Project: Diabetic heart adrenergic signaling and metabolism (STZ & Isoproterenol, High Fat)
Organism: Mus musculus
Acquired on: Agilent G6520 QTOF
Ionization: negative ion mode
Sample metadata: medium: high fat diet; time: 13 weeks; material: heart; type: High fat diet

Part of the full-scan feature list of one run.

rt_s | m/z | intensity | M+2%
1645 | 599.291 | 2.5e3 | -
1645 | 339.182 | 2.0e3 | -
1645 | 427.115 | 1.7e3 | -
1645 | 485.059 | 1.3e3 | -
1645 | 381.212 | 9.8e2 | -
1647 | 820.533 | 2.1e3 | -
1647 | 556.299 | 1.8e3 | -
1647 | 485.231 | 1.1e3 | -
1649 | 351.201 | 1.3e3 | -
1650 | 557.432 | 4.8e3 | -
1650 | 321.193 | 1.6e3 | -
1651 | 699.286 | 2.3e3 | -
1651 | 307.247 | 1.7e3 | -
1651 | 269.233 | 1.5e3 | -
1651 | 306.060 | 1.1e3 | -
1651 | 312.891 | 1.1e3 | -
1652 | 971.465 | 2.1e3 | -
1652 | 777.258 | 1.8e3 | 27
1652 | 272.868 | 1.5e3 | -
1652 | 869.543 | 1.4e3 | -
1652 | 765.502 | 1.1e3 | -
1653 | 465.104 | 2.0e3 | -
1653 | 379.051 | 1.1e3 | -
1653 | 808.489 | 9.2e2 | -
1654 | 828.958 | 1.5e3 | -
1654 | 478.272 | 1.3e3 | -
1654 | 792.544 | 1.1e3 | -
1655 | 284.253 | 1.5e3 | -
1656 | 395.233 | 1.1e3 | -
1656 | 653.067 | 9.1e2 | 89
1657 | 259.904 | 9.7e2 | -
1657 | 247.030 | 9.5e2 | -
1658 | 208.921 | 2.0e3 | -
1658 | 380.958 | 1.0e3 | -
1658 | 480.949 | 8.3e2 | -
1660 | 531.417 | 1.1e3 | -
1660 | 784.474 | 9.0e2 | -
1660 | 176.883 | 8.7e2 | -
1660 | 480.158 | 8.6e2 | -
1661 | 194.896 | 2.9e3 | -
1661 | 325.013 | 1.0e3 | -
1663 | 715.156 | 1.6e3 | -
1663 | 309.263 | 1.5e3 | -
1664 | 325.164 | 1.4e3 | -
1664 | 836.508 | 1.2e3 | -
1664 | 809.487 | 8.8e2 | -
1664 | 152.985 | 8.6e2 | -
1665 | 866.526 | 9.4e2 | -
1666 | 808.523 | 9.8e2 | -
1667 | 945.457 | 2.8e3 | 39
1667 | 774.500 | 1.5e3 | -
1667 | 518.126 | 1.5e3 | -
1667 | 311.152 | 1.3e3 | -
1668 | 560.452 | 2.4e3 | -
1668 | 584.330 | 2.2e3 | -
1668 | 437.246 | 1.3e3 | -
1668 | 965.476 | 1.2e3 | -
1669 | 479.153 | 3.5e3 | 23
1669 | 819.550 | 9.8e2 | -
1670 | 325.015 | 1.0e3 | -
1671 | 393.222 | 4.4e3 | -
1671 | 520.087 | 1.1e3 | -
1672 | 713.156 | 4.1e3 | 68
1672 | 462.234 | 2.6e3 | -
1673 | 659.170 | 1.8e3 | -
1673 | 765.506 | 1.3e3 | -
1673 | 392.270 | 9.3e2 | -
1673 | 419.238 | 8.6e2 | -
1674 | 480.286 | 2.6e3 | -
1675 | 533.433 | 1.4e3 | -
1675 | 832.533 | 1.1e3 | -
1676 | 433.272 | 9.6e2 | -
1678 | 765.493 | 1.3e3 | -
1678 | 810.488 | 1.0e3 | -
1678 | 808.508 | 9.8e2 | -
1678 | 288.891 | 8.6e2 | -
1679 | 577.110 | 1.4e3 | -
1680 | 761.501 | 2.7e3 | -
1680 | 819.555 | 1.0e3 | -
1680 | 303.214 | 9.7e2 | -
1681 | 949.484 | 2.2e3 | -
1681 | 775.122 | 1.6e3 | -
1681 | 748.484 | 9.5e2 | -
1681 | 329.267 | 8.9e2 | -
1681 | 809.494 | 8.5e2 | -
1682 | 579.111 | 1.0e3 | -
1682 | 419.235 | 8.6e2 | -
1682 | 369.219 | 8.5e2 | -
1682 | 578.119 | 8.5e2 | -
1683 | 758.533 | 9.1e2 | -
1684 | 325.014 | 1.0e3 | -
1685 | 621.288 | 1.3e3 | -
1685 | 470.234 | 8.5e2 | -
1685 | 380.953 | 8.3e2 | -
1686 | 774.123 | 1.4e3 | -
1686 | 776.123 | 8.8e2 | -
1687 | 539.119 | 9.0e2 | -
1688 | 845.534 | 1.2e3 | -
1688 | 280.221 | 1.2e3 | -
1688 | 482.736 | 9.0e2 | -
